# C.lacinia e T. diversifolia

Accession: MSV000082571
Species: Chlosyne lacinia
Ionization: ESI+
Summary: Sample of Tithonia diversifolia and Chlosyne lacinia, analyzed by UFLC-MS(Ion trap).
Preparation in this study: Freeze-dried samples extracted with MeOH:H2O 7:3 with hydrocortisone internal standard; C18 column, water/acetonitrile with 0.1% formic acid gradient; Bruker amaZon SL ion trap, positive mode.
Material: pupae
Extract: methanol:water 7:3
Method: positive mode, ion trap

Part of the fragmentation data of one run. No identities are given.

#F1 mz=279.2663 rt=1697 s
(219.140,100)  (149.122,40)  (205.117,21)  (201.129,7)  (256.978,5)

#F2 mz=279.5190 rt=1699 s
(219.144,100)  (149.135,28)  (201.104,12)  (205.126,9)  (241.746,4)  (261.211,3)

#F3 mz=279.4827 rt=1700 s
(219.133,100)  (205.114,18)  (149.108,17)  (201.050,8)  (243.246,7)  (223.145,5)  (220.210,4)

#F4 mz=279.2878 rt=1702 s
(219.114,100)  (149.114,71)  (205.097,27)  (201.163,12)  (163.023,7)  (261.148,4)  (204.213,4)  (249.023,4)

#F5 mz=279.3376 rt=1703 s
(219.129,100)  (149.114,66)  (205.117,24)  (201.130,17)  (191.182,7)  (204.775,5)  (250.242,4)  (261.211,3)

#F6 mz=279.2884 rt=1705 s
(219.140,100)  (149.109,72)  (201.110,38)  (205.144,34)  (233.231,9)  (237.116,3)

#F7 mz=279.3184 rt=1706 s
(219.139,100)  (149.093,88)  (205.150,53)  (261.222,16)  (201.130,16)  (191.059,9)  (217.273,7)  (243.210,5)  (223.148,5)  (187.086,3)

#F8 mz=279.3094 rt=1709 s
(219.130,100)  (149.103,55)  (201.133,17)  (205.135,12)  (261.190,10)

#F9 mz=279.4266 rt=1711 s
(149.143,100)  (219.111,93)  (205.138,23)  (201.055,11)  (221.086,10)  (194.086,5)  (233.148,4)

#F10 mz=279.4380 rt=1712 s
(219.132,100)  (149.096,30)  (205.111,20)  (201.135,13)  (236.898,5)  (237.184,4)

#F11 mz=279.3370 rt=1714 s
(219.123,100)  (149.115,38)  (201.117,24)  (205.129,23)  (220.025,5)  (261.273,3)

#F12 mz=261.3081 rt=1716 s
(243.174,100)  (215.181,90)  (201.095,29)  (199.201,17)  (233.024,13)  (171.217,12)  (193.023,6)  (145.179,6)  (187.211,5)  (197.103,5)

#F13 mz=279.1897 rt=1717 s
(219.144,100)  (149.109,48)  (201.090,16)  (205.123,14)  (233.182,4)  (261.166,3)

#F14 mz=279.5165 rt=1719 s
(219.121,100)  (149.137,40)  (205.157,28)  (201.101,11)  (204.899,10)

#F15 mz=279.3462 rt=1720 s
(219.117,100)  (205.118,68)  (149.120,66)  (201.168,20)  (261.224,18)  (197.211,11)  (179.117,9)  (219.261,7)  (215.179,6)  (195.211,6)

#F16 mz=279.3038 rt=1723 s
(219.166,100)  (205.107,40)  (149.108,32)  (201.068,18)  (261.205,17)  (238.117,5)

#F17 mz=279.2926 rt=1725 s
(219.144,100)  (149.110,58)  (205.046,25)  (201.109,24)  (237.992,3)

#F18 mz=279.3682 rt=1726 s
(219.130,100)  (149.126,42)  (205.144,18)  (201.107,11)  (251.274,5)  (237.926,3)  (215.055,3)  (220.054,3)

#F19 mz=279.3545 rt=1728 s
(219.124,100)  (149.168,51)  (205.151,37)  (201.138,14)  (111.148,3)  (238.023,3)

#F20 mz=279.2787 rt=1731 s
(219.138,100)  (149.126,60)  (205.075,32)  (201.119,15)  (191.073,5)

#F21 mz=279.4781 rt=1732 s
(219.151,100)  (149.122,40)  (205.180,14)  (201.023,14)  (204.800,6)  (261.197,5)  (234.211,5)

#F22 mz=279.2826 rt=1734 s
(219.163,100)  (149.137,62)  (205.156,26)  (201.111,18)  (167.128,11)  (233.179,9)  (252.242,6)  (222.211,6)  (201.230,5)

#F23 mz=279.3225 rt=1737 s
(219.122,100)  (149.106,52)  (205.031,13)  (201.207,11)  (261.148,6)  (176.086,5)

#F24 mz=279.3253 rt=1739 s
(219.133,100)  (149.132,30)  (201.072,18)  (205.168,11)  (183.054,3)

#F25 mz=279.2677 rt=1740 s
(219.125,100)  (149.143,46)  (205.113,26)  (201.121,19)  (237.083,5)  (210.898,4)  (243.196,4)  (252.244,4)

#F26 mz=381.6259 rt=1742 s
(243.173,100)  (261.179,71)  (215.151,62)  (225.162,50)  (199.219,44)  (197.174,43)  (181.206,34)  (169.137,28)  (247.226,28)  (275.196,25)

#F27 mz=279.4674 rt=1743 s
(219.151,100)  (149.132,39)  (201.146,14)  (204.964,12)  (205.186,6)  (193.992,3)

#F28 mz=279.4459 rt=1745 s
(219.122,100)  (149.114,28)  (201.184,20)  (205.133,15)  (232.930,6)  (215.182,3)

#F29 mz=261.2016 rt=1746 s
(243.176,100)  (233.287,41)  (201.165,36)  (215.102,22)  (175.118,16)  (197.241,13)  (203.151,13)  (173.211,10)  (219.211,10)  (199.117,5)

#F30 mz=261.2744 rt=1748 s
(243.172,100)  (215.182,49)  (201.122,14)  (199.253,11)  (171.202,7)  (225.208,6)  (203.204,6)  (147.148,5)  (217.117,5)  (197.211,5)

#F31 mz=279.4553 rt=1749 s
(219.114,100)  (149.121,41)  (205.169,27)  (201.139,22)  (139.148,4)  (243.050,4)

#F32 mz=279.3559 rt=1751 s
(219.118,100)  (149.109,49)  (205.128,38)  (201.123,6)  (171.117,5)

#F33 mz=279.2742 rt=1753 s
(219.144,100)  (149.138,59)  (205.160,21)  (201.169,8)  (187.086,5)  (274.115,4)  (194.055,4)

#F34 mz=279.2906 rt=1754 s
(219.139,100)  (149.129,29)  (201.155,15)  (205.169,7)

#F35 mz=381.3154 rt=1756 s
(243.184,100)  (215.177,65)  (261.203,58)  (197.177,31)  (225.186,30)  (275.179,17)  (181.196,17)  (279.220,15)  (173.180,15)  (169.197,14)

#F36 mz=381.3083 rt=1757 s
(261.199,100)  (243.189,77)  (215.158,45)  (275.205,40)  (225.155,28)  (197.196,26)  (169.189,21)  (181.202,21)  (163.146,18)  (199.152,17)

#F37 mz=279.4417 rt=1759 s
(219.108,100)  (149.140,52)  (205.153,13)  (201.113,9)  (191.023,4)  (215.086,4)  (261.290,3)

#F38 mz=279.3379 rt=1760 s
(219.136,100)  (149.103,34)  (201.142,17)  (205.102,12)  (223.232,8)  (204.843,3)  (270.148,3)

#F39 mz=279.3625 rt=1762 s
(219.125,100)  (149.158,34)  (205.111,12)  (201.020,6)

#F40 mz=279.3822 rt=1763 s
(219.118,100)  (149.136,23)  (205.175,11)  (261.209,6)  (223.153,5)  (201.019,5)  (194.036,4)  (221.108,4)

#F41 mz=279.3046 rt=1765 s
(219.128,100)  (149.131,46)  (201.184,17)  (205.061,11)  (261.086,6)

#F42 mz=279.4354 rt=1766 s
(219.129,100)  (149.055,57)  (201.133,23)  (205.155,19)  (149.189,5)  (223.148,5)  (202.086,4)

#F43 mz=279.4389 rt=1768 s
(219.131,100)  (149.134,46)  (205.080,17)  (201.013,16)  (221.023,10)  (201.215,8)  (233.992,6)  (167.117,5)

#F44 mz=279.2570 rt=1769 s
(219.130,100)  (149.124,45)  (205.145,34)  (201.116,17)  (181.211,4)  (254.079,4)  (223.230,4)  (236.273,3)  (167.211,3)

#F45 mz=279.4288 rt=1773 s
(219.154,100)  (149.128,44)  (205.148,18)  (201.135,10)  (166.992,6)  (233.179,4)  (173.138,4)

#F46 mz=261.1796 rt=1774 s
(243.169,100)  (215.167,67)  (233.172,21)  (225.248,16)  (173.112,12)  (199.124,9)  (216.086,9)  (187.179,7)  (192.994,7)  (183.179,7)

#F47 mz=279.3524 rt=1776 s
(219.105,100)  (149.136,36)  (205.112,14)  (201.126,12)

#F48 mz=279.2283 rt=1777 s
(219.163,100)  (149.129,46)  (205.145,27)  (201.131,16)  (223.180,5)  (81.109,4)

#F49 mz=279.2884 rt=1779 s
(219.129,100)  (149.140,42)  (205.133,23)  (201.146,16)  (238.074,4)  (233.190,4)

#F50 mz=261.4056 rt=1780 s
(243.195,100)  (215.203,85)  (197.117,26)  (199.189,18)  (201.236,13)  (233.000,9)  (175.179,9)  (173.086,6)  (193.015,6)  (123.148,5)

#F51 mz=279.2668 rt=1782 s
(219.138,100)  (149.112,41)  (205.126,27)  (201.123,12)

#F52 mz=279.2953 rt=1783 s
(219.103,100)  (149.119,41)  (205.132,12)  (201.076,9)  (232.961,5)  (169.179,4)  (242.929,3)  (225.179,3)

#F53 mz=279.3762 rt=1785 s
(219.109,100)  (149.103,50)  (205.084,27)  (201.138,17)  (191.126,5)  (223.151,4)  (234.180,3)  (192.023,3)

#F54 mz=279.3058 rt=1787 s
(219.121,100)  (149.151,48)  (205.205,14)  (201.151,12)  (225.273,5)  (220.207,4)  (204.864,4)  (267.836,4)

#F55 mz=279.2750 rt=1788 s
(219.146,100)  (149.115,35)  (201.125,12)  (205.179,7)  (233.184,4)

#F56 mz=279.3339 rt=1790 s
(219.149,100)  (149.129,38)  (205.147,18)  (201.097,11)  (173.057,3)  (191.133,3)  (163.179,3)

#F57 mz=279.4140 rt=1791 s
(219.160,100)  (149.104,47)  (201.198,29)  (205.053,17)  (194.043,6)  (243.155,6)  (261.197,6)  (187.242,5)  (167.086,4)  (233.211,4)

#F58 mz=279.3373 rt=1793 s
(219.137,100)  (149.094,49)  (205.059,24)  (201.125,17)  (261.165,6)  (210.929,5)  (256.180,5)  (249.211,5)  (161.086,4)  (233.148,3)

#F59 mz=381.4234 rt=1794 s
(261.191,100)  (243.179,97)  (197.186,43)  (215.207,40)  (181.166,38)  (225.105,32)  (275.212,26)  (189.187,12)  (293.213,11)  (157.159,11)

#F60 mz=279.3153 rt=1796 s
(219.115,100)  (149.143,43)  (205.149,16)  (238.086,10)  (201.133,7)  (261.247,6)  (191.179,4)  (145.148,4)  (215.211,4)  (242.929,3)

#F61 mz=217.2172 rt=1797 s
(189.132,100)  (81.069,50)  (175.040,42)  (199.242,35)  (198.185,29)  (170.178,22)  (176.022,17)  (176.959,10)  (158.147,9)

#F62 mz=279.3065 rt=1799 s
(219.096,100)  (149.136,47)  (205.115,31)  (201.174,11)  (235.179,7)  (221.117,6)  (223.145,3)

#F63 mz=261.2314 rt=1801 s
(243.133,100)  (215.169,90)  (197.178,26)  (183.103,17)  (199.167,14)  (164.211,14)  (171.023,7)  (219.273,7)  (173.165,7)  (187.023,6)

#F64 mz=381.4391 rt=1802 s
(243.208,100)  (261.223,87)  (215.139,67)  (275.177,53)  (197.222,41)  (179.206,35)  (225.210,29)  (173.200,27)  (364.140,27)  (279.182,20)

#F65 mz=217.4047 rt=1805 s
(176.972,100)  (198.179,69)  (174.930,67)  (199.250,65)  (176.041,56)

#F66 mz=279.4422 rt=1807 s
(219.119,100)  (149.096,40)  (201.145,20)  (205.100,14)  (219.241,7)

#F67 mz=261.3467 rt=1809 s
(243.148,100)  (215.200,49)  (199.215,26)  (163.054,18)  (219.942,14)  (143.187,10)  (233.273,10)  (201.130,7)  (187.053,5)  (203.139,5)

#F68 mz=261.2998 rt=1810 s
(243.174,100)  (215.175,71)  (201.164,42)  (175.062,16)  (219.930,12)  (189.117,10)  (161.180,8)  (185.055,6)  (187.147,5)  (225.117,5)

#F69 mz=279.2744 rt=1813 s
(219.106,100)  (149.118,50)  (201.056,11)  (205.150,8)  (193.992,3)  (204.867,3)

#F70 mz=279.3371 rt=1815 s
(219.115,100)  (149.120,65)  (205.176,42)  (201.139,19)  (260.304,5)  (204.804,4)

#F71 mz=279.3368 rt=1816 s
(219.124,100)  (149.125,33)  (205.158,19)  (201.148,19)  (261.148,4)  (194.020,3)

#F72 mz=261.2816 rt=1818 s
(243.177,100)  (215.160,64)  (199.187,14)  (201.145,11)  (173.122,11)  (225.234,10)  (191.117,10)  (181.117,7)  (155.179,7)  (207.148,6)

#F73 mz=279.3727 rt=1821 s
(219.130,100)  (149.134,46)  (205.113,23)  (201.073,7)  (194.125,5)  (192.086,3)

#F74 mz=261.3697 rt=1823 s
(243.183,100)  (215.202,45)  (197.186,18)  (233.179,11)  (171.148,8)  (201.162,6)  (219.086,6)  (199.117,5)  (193.023,5)

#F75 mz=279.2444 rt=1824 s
(219.149,100)  (149.129,40)  (201.112,10)  (191.128,4)  (223.179,4)  (204.998,4)  (189.180,3)

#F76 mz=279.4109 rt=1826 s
(219.104,100)  (149.071,31)  (201.069,24)  (205.185,23)  (167.148,12)  (243.127,10)  (223.148,5)

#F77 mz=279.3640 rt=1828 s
(219.118,100)  (149.087,34)  (205.101,14)  (242.961,12)  (251.206,12)  (237.148,6)  (167.180,4)  (249.273,3)

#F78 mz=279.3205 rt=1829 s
(219.124,100)  (149.096,40)  (205.118,15)  (201.095,6)  (141.179,4)  (237.961,4)

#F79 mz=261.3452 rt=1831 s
(243.182,100)  (215.195,95)  (203.170,31)  (169.136,21)  (201.119,18)  (225.182,17)  (219.158,12)  (156.148,11)  (173.023,11)  (157.148,8)

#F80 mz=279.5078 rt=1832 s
(219.136,100)  (149.071,39)  (205.110,29)  (201.116,16)  (223.030,5)

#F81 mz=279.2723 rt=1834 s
(219.145,100)  (149.099,43)  (205.089,18)  (201.117,11)  (261.187,6)  (223.158,4)  (221.180,4)

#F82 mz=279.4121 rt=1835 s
(219.142,100)  (149.127,55)  (205.076,14)  (201.071,9)  (141.086,8)  (193.915,5)  (241.304,3)

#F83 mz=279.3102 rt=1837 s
(219.100,100)  (149.155,40)  (205.158,22)  (201.123,12)  (223.153,6)

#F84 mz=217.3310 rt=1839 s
(157.117,100)  (175.117,99)  (135.086,47)  (177.021,20)  (175.922,9)

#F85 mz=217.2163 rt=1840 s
(175.053,100)  (188.117,32)  (176.155,16)

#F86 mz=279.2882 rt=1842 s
(219.117,100)  (149.141,22)  (205.053,15)  (201.135,13)

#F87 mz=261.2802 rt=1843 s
(215.202,100)  (243.205,81)  (165.117,15)  (173.112,11)  (177.179,10)  (242.211,10)  (203.211,8)  (201.156,8)  (219.211,7)  (123.117,6)

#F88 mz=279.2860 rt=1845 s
(219.104,100)  (149.087,47)  (205.118,29)  (201.123,18)  (219.992,9)  (215.117,8)  (194.086,6)  (232.086,5)  (233.117,5)  (261.148,5)

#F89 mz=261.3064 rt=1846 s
(243.189,100)  (215.152,65)  (225.166,38)  (201.098,13)  (123.148,11)  (187.097,11)  (199.169,8)  (175.148,8)  (219.088,5)  (171.147,5)

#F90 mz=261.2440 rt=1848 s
(243.129,100)  (215.126,54)  (225.176,32)  (199.121,22)  (219.273,18)  (197.045,14)  (145.117,14)  (159.180,11)  (204.179,7)  (217.148,7)

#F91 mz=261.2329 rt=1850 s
(243.176,100)  (215.198,47)  (201.119,23)  (203.178,22)  (187.216,17)  (135.068,13)  (225.117,10)  (250.055,6)  (197.117,5)  (199.193,5)

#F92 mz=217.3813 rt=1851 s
(176.086,100)  (161.117,48)  (176.961,20)  (175.146,11)

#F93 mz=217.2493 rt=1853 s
(175.035,100)  (156.180,81)  (144.207,15)

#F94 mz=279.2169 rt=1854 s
(219.177,100)  (149.133,73)  (205.169,21)  (201.086,16)  (243.199,14)  (233.243,8)

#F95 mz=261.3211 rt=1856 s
(243.192,100)  (215.149,51)  (173.184,25)  (238.848,24)  (201.164,23)  (199.091,23)  (203.127,11)  (192.992,8)  (159.117,5)  (216.211,5)

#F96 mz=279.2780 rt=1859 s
(219.100,100)  (149.099,37)  (205.084,12)  (219.238,9)  (242.867,5)  (222.998,3)

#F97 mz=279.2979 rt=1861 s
(219.146,100)  (149.111,86)  (205.151,30)  (201.105,24)  (173.046,11)  (249.213,5)  (243.148,4)

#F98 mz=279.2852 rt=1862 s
(219.119,100)  (149.120,34)  (205.152,26)  (201.124,22)  (215.180,5)  (233.055,5)  (221.055,4)  (254.023,3)  (260.992,3)

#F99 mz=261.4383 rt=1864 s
(243.161,100)  (215.159,92)  (173.193,45)  (201.123,20)  (225.242,14)  (233.179,12)  (172.148,7)  (194.992,5)  (236.148,5)  (176.023,5)

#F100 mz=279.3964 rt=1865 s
(219.097,100)  (149.111,51)  (201.090,26)  (205.151,20)  (204.835,13)  (163.180,11)  (211.092,10)  (233.162,9)  (223.136,5)  (202.054,5)
